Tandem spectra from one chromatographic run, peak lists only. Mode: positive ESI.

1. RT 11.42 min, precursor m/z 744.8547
MZ	Intensity
404.921	57
340.947	109
338.951	61
336.933	403
294.944	74
270.975	652
270.922	88
268.944	77
254.979	93
226.951	384
200.952	1000
158.961	92
134.998	270
132.974	68

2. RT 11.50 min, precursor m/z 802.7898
MZ	Intensity
531.019	41
430.898	69
362.929	122
362.905	107
294.917	44
270.973	94
260.956	49
258.952	43
227.951	58
226.951	1000
210.056	40
200.951	74
158.960	295
146.978	87

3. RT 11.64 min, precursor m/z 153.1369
MZ	Intensity
153.136	1000
125.110	53
111.091	60
97.966	35
96.081	124

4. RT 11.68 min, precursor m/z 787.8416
MZ	Intensity
447.899	62
362.928	113
312.956	76
312.029	97
311.929	58
294.937	145
244.960	70
243.940	167
227.954	58
226.951	1000
200.959	130
200.939	60
176.073	130
158.965	157

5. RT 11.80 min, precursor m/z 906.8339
MZ	Intensity
498.904	95
430.914	399
362.926	483
294.935	165
226.952	1000
158.965	64

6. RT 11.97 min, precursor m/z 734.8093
MZ	Intensity
498.895	92
464.951	45
430.916	83
430.894	54
362.929	208
294.924	42
270.978	45
270.955	51
260.943	43
228.956	44
227.962	63
227.944	57
226.950	1000
158.962	382

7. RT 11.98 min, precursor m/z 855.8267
MZ	Intensity
447.884	86
430.917	123
379.908	61
362.925	181
311.935	115
310.980	71
294.940	134
270.977	51
270.948	68
243.942	275
228.956	52
226.949	1000
200.947	86
158.960	183

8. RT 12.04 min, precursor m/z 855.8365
MZ	Intensity
513.007	68
447.898	227
430.915	74
404.920	72
379.900	152
362.924	167
311.909	59
294.946	68
294.905	58
243.943	167
226.948	1000
200.923	66
158.964	75
107.966	67

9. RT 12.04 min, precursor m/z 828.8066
MZ	Intensity
430.909	120
420.880	149
420.862	107
362.923	241
353.045	77
352.897	147
294.917	141
284.909	95
280.996	77
226.949	1000
218.911	100
216.921	404
200.954	156
158.961	221

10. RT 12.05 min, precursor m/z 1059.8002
MZ	Intensity
906.835	77
718.837	73
651.866	67
566.849	71
515.865	75
498.890	100
447.900	199
430.910	295
379.909	106
362.920	443
287.196	81
243.941	68
226.949	1000
158.966	292

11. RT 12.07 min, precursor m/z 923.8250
MZ	Intensity
447.900	292
430.907	204
379.915	77
362.927	287
313.001	74
312.032	89
311.925	79
294.926	78
270.976	75
243.938	188
226.951	1000
226.907	80
216.921	102
158.961	247

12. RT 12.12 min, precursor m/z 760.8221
MZ	Intensity
690.623	63
430.920	60
421.889	73
420.890	133
352.897	205
336.925	43
294.934	99
270.976	66
226.951	1000
218.917	254
216.922	562
200.949	377
184.073	717
158.965	188

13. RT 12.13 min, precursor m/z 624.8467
MZ	Intensity
623.026	191
622.025	1000
621.901	93
558.008	78
539.989	214
477.995	117
393.958	83
352.893	65
294.950	73
226.947	617
218.914	166
216.923	470
200.951	421
158.963	363

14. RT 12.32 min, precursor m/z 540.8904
MZ	Intensity
336.934	49
336.876	46
242.939	43
226.966	96
226.945	182
201.953	107
200.952	1000
186.922	41
174.953	114
158.962	43

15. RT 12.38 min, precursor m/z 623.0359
MZ	Intensity
623.035	951
558.018	331
541.004	120
540.004	1000
477.989	482
475.991	261
457.987	103
455.982	210
415.981	159
413.965	173
393.973	299
351.963	153
333.944	118
289.943	101

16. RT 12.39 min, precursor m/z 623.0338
MZ	Intensity
623.031	934
558.018	303
541.004	128
540.008	1000
477.988	371
475.989	209
455.985	216
415.965	97
413.974	120
393.966	197
351.955	116
333.957	73
331.957	73
287.944	95

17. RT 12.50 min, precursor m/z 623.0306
MZ	Intensity
623.033	891
558.018	309
541.013	90
540.006	1000
477.989	448
475.996	192
455.987	192
415.973	150
413.977	131
393.970	232
331.952	96
291.934	75
290.929	62
289.945	67

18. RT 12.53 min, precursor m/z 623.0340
MZ	Intensity
623.033	841
558.016	325
541.000	77
540.007	1000
477.986	420
475.995	162
455.988	218
415.975	173
413.977	164
393.969	232
351.957	107
331.949	90
289.944	85
287.948	64

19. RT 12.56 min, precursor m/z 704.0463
MZ	Intensity
645.020	127
644.950	81
644.017	1000
643.933	122
602.026	83
593.715	53
567.742	53
534.686	56
520.640	74
481.725	53
164.980	63

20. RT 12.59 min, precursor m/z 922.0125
MZ	Intensity
922.013	1000
794.741	48
789.966	51
740.979	53
678.001	59
622.009	111
594.806	59
305.147	49
301.923	49
301.145	100
252.881	49
178.986	59

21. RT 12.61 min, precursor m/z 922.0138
MZ	Intensity
922.013	1000
789.959	50
776.807	48
743.596	45
711.903	48
623.039	45
622.048	74
622.013	68
301.147	120
301.119	73

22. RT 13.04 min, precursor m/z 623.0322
MZ	Intensity
623.034	937
558.017	325
541.014	153
540.006	1000
477.990	427
475.994	224
457.987	69
455.986	248
415.973	143
413.976	150
393.971	225
351.960	94
331.950	111
289.943	102

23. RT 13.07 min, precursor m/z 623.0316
MZ	Intensity
623.031	830
558.012	356
541.010	142
540.006	1000
478.991	72
477.991	440
475.992	278
455.988	174
415.973	136
413.973	161
393.967	281
351.962	101
331.953	132
287.948	74

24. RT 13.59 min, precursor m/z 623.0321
MZ	Intensity
623.031	884
558.017	325
541.012	121
540.007	1000
477.988	375
475.992	270
457.982	64
455.987	197
415.973	151
413.976	161
393.969	245
351.961	117
331.954	129
289.942	75

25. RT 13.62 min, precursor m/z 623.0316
MZ	Intensity
623.032	892
558.018	326
541.010	106
540.006	1000
477.989	374
475.993	235
457.985	85
455.987	199
415.972	169
413.976	155
393.971	224
351.956	83
331.947	103
289.940	69

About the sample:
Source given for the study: animalia
Acquired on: maXis
Preparation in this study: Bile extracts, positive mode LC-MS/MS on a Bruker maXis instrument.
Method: positive mode LC-MS/MS, maXis
Material: bile
Project: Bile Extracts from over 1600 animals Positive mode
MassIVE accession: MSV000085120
